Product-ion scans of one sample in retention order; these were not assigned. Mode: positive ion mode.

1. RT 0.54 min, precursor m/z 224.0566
94.0700 5
110.0604 3
116.0510 6
131.9795 4
133.0755 4
134.0592 12
144.0502 7
160.0102 3
162.0547 100
163.0325 5
164.0323 12
179.0787 4
206.0469 6
207.1393 3

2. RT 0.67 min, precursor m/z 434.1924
107.9922 7
121.1001 9
131.0445 10
159.0585 10
169.0990 12
172.0500 7
232.1113 6
306.9224 6
326.2134 9
344.0945 6
354.9995 7
383.6824 10
392.1766 6
434.1867 100

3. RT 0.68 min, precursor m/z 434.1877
81.0289 9
140.0656 8
169.0972 15
216.1256 11
268.1832 8
271.0217 9
323.1562 10
326.0132 11
362.0415 10
392.1732 8
394.1685 8
428.2124 11
432.2036 8
434.1826 100

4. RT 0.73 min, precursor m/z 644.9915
174.9285 51
292.8702 42
356.8376 56
370.8127 42
392.8213 51
442.8914 58
511.9944 47
548.8757 67
566.9186 53
586.0717 51
588.9969 44
600.0630 44
636.9926 45
644.9971 100

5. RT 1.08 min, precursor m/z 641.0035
133.1035 52
324.2800 73
348.9817 38
357.9617 42
420.0779 56
437.1584 58
505.0084 42
510.9853 48
517.9901 48
580.8369 46
602.0293 100
617.9641 42
618.9803 88
626.1106 44

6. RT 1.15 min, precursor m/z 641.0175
245.9369 56
286.8904 65
297.8345 71
303.1830 68
357.8963 91
397.9243 56
399.8789 82
461.1297 74
461.9479 74
540.0346 94
543.9953 71
583.0197 71
602.0344 100
603.0244 62

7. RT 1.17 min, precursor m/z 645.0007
240.0714 100
358.9258 68
400.7732 60
410.8381 49
413.9684 60
424.2117 66
483.9012 68
535.1631 49
552.8174 62
557.9950 53
558.1547 60
581.3215 60
622.0368 85
643.2697 51

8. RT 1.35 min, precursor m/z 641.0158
174.9665 74
191.0158 79
281.0316 97
338.0122 71
356.7911 76
372.8741 82
398.9586 71
448.9212 65
488.8065 100
498.0123 65
549.0333 68
554.5812 85
559.8005 79
602.0264 71

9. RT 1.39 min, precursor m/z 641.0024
248.9746 41
257.0885 37
348.9943 50
443.2386 48
446.8830 43
446.9288 63
524.9114 52
539.9276 37
540.9927 48
564.7792 52
582.0042 48
601.4328 46
637.9808 63
640.9963 100

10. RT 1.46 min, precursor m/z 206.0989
115.0527 5
118.0664 21
130.0608 6
132.0763 4
144.0715 3
146.0591 32
147.0613 3
159.0954 4
170.0595 8
178.0812 3
186.9894 5
188.0713 100
189.0763 7

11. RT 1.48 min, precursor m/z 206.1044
117.0560 7
118.0670 6
119.9492 5
132.0791 9
142.0663 6
144.0848 4
145.0826 5
146.0605 61
159.0954 7
160.1027 7
168.9649 7
170.0609 20
188.0708 100
189.0704 11

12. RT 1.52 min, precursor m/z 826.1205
86.0835 11
188.0493 10
188.0684 16
205.0922 8
269.9348 8
370.7578 9
373.0197 13
389.9973 9
476.0000 12
483.8950 11
559.0261 8
622.0285 100
677.2960 10
729.9485 9

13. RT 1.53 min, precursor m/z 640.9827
180.1801 36
253.0484 36
281.8593 42
313.8971 36
391.1248 29
413.7987 39
479.9749 26
498.2827 52
503.0009 29
503.0306 58
562.0322 29
566.8149 35
602.0208 100
609.2042 29

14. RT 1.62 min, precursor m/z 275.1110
139.0748 6
143.8291 7
163.0309 5
165.1434 4
206.9774 4
216.9319 6
228.9737 4
229.9964 3
231.0818 18
251.0645 5
275.1113 100

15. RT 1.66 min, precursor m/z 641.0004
257.9189 66
271.9529 73
306.0772 71
342.0265 54
418.7343 73
426.1553 80
462.8901 59
473.9332 61
548.7325 51
549.0548 54
597.0795 56
598.9117 95
602.0274 100
625.9559 54

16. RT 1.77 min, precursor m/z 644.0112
297.0001 5
354.3794 6
361.0722 5
372.7766 5
418.1627 6
459.4244 5
518.0016 7
550.4692 5
602.0236 11
637.9818 5
640.9994 19
641.5111 9
641.9983 6
644.0070 100

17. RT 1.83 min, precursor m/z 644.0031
194.0825 48
195.0925 50
215.9871 43
248.9729 43
281.0003 45
385.2530 50
387.0289 60
486.8351 53
539.0118 47
575.2326 43
575.8095 57
602.0231 100
641.0115 98
641.3757 50

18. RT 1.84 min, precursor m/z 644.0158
147.1209 5
199.0868 6
371.9595 6
474.7946 7
482.6551 7
506.9641 5
542.9866 6
546.0804 6
576.4747 6
578.9373 6
580.4477 6
602.0299 11
641.0070 10
644.0090 100

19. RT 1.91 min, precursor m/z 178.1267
91.0519 5
106.9936 4
118.9153 5
119.0498 33
128.9502 5
131.0023 6
132.0029 6
149.0111 4
154.9579 6
178.1228 100

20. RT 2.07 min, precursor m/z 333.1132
158.0813 9
172.9899 9
196.0773 8
199.0910 8
227.1993 10
230.9122 7
245.0016 8
257.1425 7
271.0451 8
271.8314 12
285.1792 7
290.9006 10
307.8905 6
333.1135 100

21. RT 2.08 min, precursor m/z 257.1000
104.1067 4
111.0896 3
133.0848 9
140.0703 4
145.1226 5
183.0334 6
215.1264 4
224.9410 3
230.9679 3
251.8785 3
254.0145 4
255.2750 4
257.0990 100

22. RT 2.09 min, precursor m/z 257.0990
109.0645 9
122.0583 7
140.0672 7
140.8861 7
185.0725 7
186.9256 7
224.9178 6
233.9797 6
239.1537 11
251.1100 8
257.1005 100

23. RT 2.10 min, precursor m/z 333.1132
157.0154 5
186.1058 9
189.0323 5
219.9314 6
227.1894 5
231.1101 6
234.9247 5
275.1151 9
289.0889 5
327.0529 6
331.1427 6
331.1636 6
331.2390 8
333.1143 100

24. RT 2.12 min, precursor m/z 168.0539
84.9610 15
102.9670 7
125.9850 14
126.0435 9
131.0007 7
138.9632 9
139.0486 11
139.0744 8
139.1755 11
146.0333 7
148.0401 11
148.0561 30
155.0496 17
168.0562 100

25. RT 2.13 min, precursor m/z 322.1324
209.1139 2
214.1054 2
233.0707 3
244.0446 3
262.1374 12
319.1393 7
320.1396 100
322.1317 21

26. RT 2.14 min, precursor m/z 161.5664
100.9886 10
108.0336 10
113.0356 19
118.9996 11
126.0428 62
133.0156 8
138.9874 6
139.0514 100
142.9989 12
145.0149 26
148.0569 60
157.0170 7

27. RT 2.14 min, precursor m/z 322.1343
262.1337 12
263.1346 2
319.1303 4
320.1400 100
322.1376 6

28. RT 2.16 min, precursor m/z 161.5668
83.1162 10
117.0390 15
119.0041 12
119.9900 13
126.0471 89
136.9915 14
139.0531 100
139.9722 11
142.0773 13
143.0433 8
145.0194 17
147.0505 15
148.0552 88
158.9684 17

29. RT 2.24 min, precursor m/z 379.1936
81.0687 7
115.9603 8
125.0952 6
191.0276 7
221.1124 6
227.0219 6
251.0935 6
253.1144 9
272.0013 6
308.0974 6
319.0344 6
361.1549 33
377.1393 22
379.1948 100

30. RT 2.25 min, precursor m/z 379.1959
91.0688 15
203.0780 15
205.0944 14
206.0095 11
238.0524 17
271.0750 12
287.9959 12
291.0456 13
301.2016 16
325.7321 13
333.1384 14
339.2121 23
363.1508 13
377.1422 100

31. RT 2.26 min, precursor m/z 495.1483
189.1289 6
267.0885 6
277.0854 6
314.3320 6
365.1438 6
368.0172 6
375.1979 15
398.9117 7
415.1796 6
444.9964 7
474.0041 6
474.1368 7
493.0472 8
495.1487 100

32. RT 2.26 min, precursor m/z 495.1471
89.0618 4
120.0808 4
211.0950 4
218.1386 4
237.0004 4
339.0429 4
375.1983 13
448.1320 4
452.9892 5
479.1861 4
487.2522 5
493.1318 8
493.2221 8
495.1463 100

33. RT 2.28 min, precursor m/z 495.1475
153.0899 5
199.0914 8
275.8491 4
298.1790 4
332.1075 4
339.8665 5
375.1988 17
376.2027 6
408.9933 4
458.2491 6
475.2823 5
493.1332 4
493.2451 4
495.1485 100

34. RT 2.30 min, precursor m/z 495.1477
177.0764 5
234.1098 5
259.0211 6
276.9240 5
294.1718 5
349.0660 8
354.8045 7
363.1574 5
427.3633 6
432.0933 13
438.1982 6
480.7885 6
493.1806 11
495.1473 100

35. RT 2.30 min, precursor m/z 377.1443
100.9932 58
131.0016 71
162.0981 78
187.0842 64
191.0392 71
227.2010 62
242.0901 56
262.0906 64
272.0381 69
275.1119 100
304.1827 80
330.1420 58
343.9303 78
373.7651 73

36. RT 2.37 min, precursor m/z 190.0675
106.0282 16
122.9690 6
126.0459 13
139.0511 14
146.0409 7
149.0570 8
152.0442 6
155.0508 8
161.0653 38
163.0223 13
167.9466 8
167.9712 12
168.0528 17
190.0679 100

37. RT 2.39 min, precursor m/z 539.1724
155.9717 8
161.1371 8
239.0878 7
261.1348 6
303.1552 6
345.2594 6
353.0938 6
419.2162 24
446.7731 7
460.3038 6
460.9975 6
508.9788 10
537.1594 8
539.1737 100

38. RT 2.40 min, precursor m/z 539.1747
115.9581 4
139.1124 4
232.9689 4
232.9997 6
277.1302 4
301.1014 5
387.2126 5
392.8991 5
395.1312 5
419.2277 8
437.2341 5
439.2376 5
533.5825 6
539.1740 100

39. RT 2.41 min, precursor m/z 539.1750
161.1366 4
298.0193 4
309.0643 4
358.0563 4
370.8347 3
419.2249 14
420.2296 6
425.7474 5
437.2403 6
450.2093 3
459.0392 3
471.5159 4
481.1535 3
539.1745 100

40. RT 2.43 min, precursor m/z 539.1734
109.0054 4
158.9942 5
189.0867 4
236.9901 4
255.0523 4
265.1014 4
413.9396 4
419.2213 20
439.2461 5
446.9926 5
458.2183 4
482.0112 4
487.9582 5
539.1765 100

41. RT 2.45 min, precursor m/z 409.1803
363.1627 4
392.2464 3
407.1876 100
409.1855 47

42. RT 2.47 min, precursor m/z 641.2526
89.0599 16
133.0855 23
156.0119 11
177.1115 9
221.1430 3
271.0333 11
371.2272 100
372.2296 18
373.2314 3

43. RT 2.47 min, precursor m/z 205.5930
100.8715 6
119.0011 8
126.0443 29
139.0504 27
145.0189 20
148.0574 15
152.0608 5
156.0101 6
161.0650 80
163.0255 20
181.0418 10
183.0787 100
187.0242 4
189.0423 6

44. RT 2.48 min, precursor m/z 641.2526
89.0603 14
133.0852 21
156.0112 18
177.1116 9
195.1226 2
271.0323 11
327.2006 3
371.2272 100
372.2285 18
373.2322 4

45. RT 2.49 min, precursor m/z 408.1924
349.1832 60
350.1844 9
408.1922 100

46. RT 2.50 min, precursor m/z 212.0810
126.0452 4
133.0988 3
139.0530 8
146.0427 5
148.0554 5
151.1102 4
152.0581 4
161.0656 15
168.0591 4
177.0423 3
181.0352 3
183.0790 29
207.0526 3
212.0808 100

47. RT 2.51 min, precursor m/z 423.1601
233.0639 2
305.1581 3
363.1631 21
365.1525 3
421.1673 100
423.1569 46

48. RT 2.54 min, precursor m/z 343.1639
81.0346 8
81.0715 20
144.0793 9
171.0901 100
172.0746 8
189.1063 16
199.0874 32
205.1099 15
217.1024 16
219.1124 24
298.1600 9
303.3607 9
325.1504 17
343.1686 15

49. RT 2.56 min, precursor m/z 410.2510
82.0631 8
220.1355 10
270.0968 8
287.0674 9
300.1940 8
304.1978 9
318.2065 14
354.0788 9
359.2571 9
392.2485 53
408.1816 18
408.2058 15
408.2357 17
410.2521 100

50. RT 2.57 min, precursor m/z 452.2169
146.0560 9
178.0881 5
187.0416 6
201.1137 6
261.1324 7
277.1000 12
336.2571 6
363.1584 10
373.2591 6
406.8740 5
449.3018 6
450.1671 9
450.2075 8
452.2193 100

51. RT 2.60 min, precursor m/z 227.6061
126.0457 8
139.0540 23
145.0175 26
148.0545 8
161.0647 36
163.0253 13
174.0757 10
181.0382 16
183.0790 61
189.0440 29
196.0868 13
205.0909 100
206.0966 9
207.0504 19

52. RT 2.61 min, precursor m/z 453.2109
393.2096 15
394.2137 3
451.2155 100
453.2136 10

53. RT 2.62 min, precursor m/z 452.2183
393.2096 46
394.2123 9
452.2178 100

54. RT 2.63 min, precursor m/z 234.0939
79.0537 6
117.0377 7
130.0642 6
139.0519 6
145.0149 8
145.0500 7
148.0556 12
161.0626 27
183.0776 20
205.0913 33
206.0906 12
207.0511 18
212.0760 7
234.0964 100

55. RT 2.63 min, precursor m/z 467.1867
130.0736 2
145.0180 2
163.0283 3
189.0442 3
251.0755 4
349.1829 6
353.3466 2
362.2050 2
365.1454 3
374.1543 2
407.1890 13
408.1899 3
465.1945 80
467.1847 100

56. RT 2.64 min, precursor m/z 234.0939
84.9597 8
139.0559 10
161.0643 59
174.0730 17
176.9868 11
183.0786 15
189.0433 12
197.0695 8
201.0710 8
205.0896 18
207.0521 10
210.0796 25
229.0364 9
234.0946 100

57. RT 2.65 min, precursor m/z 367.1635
111.0791 6
131.0791 4
135.0174 5
149.1024 5
179.0378 5
219.1148 8
267.0824 5
268.0868 4
284.1260 6
299.0757 6
315.8858 4
351.1856 5
365.1506 6
367.1662 100

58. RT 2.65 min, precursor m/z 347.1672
130.0652 100
131.0682 17
144.0818 17
168.0746 12
173.1054 13
199.0825 12
201.1006 15
299.1823 15
309.1612 57
310.1632 27
327.1710 82
328.1716 37
345.1476 23
347.1701 85

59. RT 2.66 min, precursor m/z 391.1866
129.0704 4
173.0732 7
195.0997 4
245.0950 3
245.1255 4
256.1129 3
273.1223 22
286.1334 3
291.1306 6
294.6847 4
341.8899 3
370.0967 3
378.2052 3
391.1886 100

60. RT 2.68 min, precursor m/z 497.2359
349.1804 2
495.2424 91
497.2349 100

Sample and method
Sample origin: Homo sapiens
Instrument: maXis
Study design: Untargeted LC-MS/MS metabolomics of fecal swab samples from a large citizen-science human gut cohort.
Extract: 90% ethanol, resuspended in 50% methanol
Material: feces
Clinical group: unhealthy (not otherwise specified)
Project: AmericanGut3K dataset
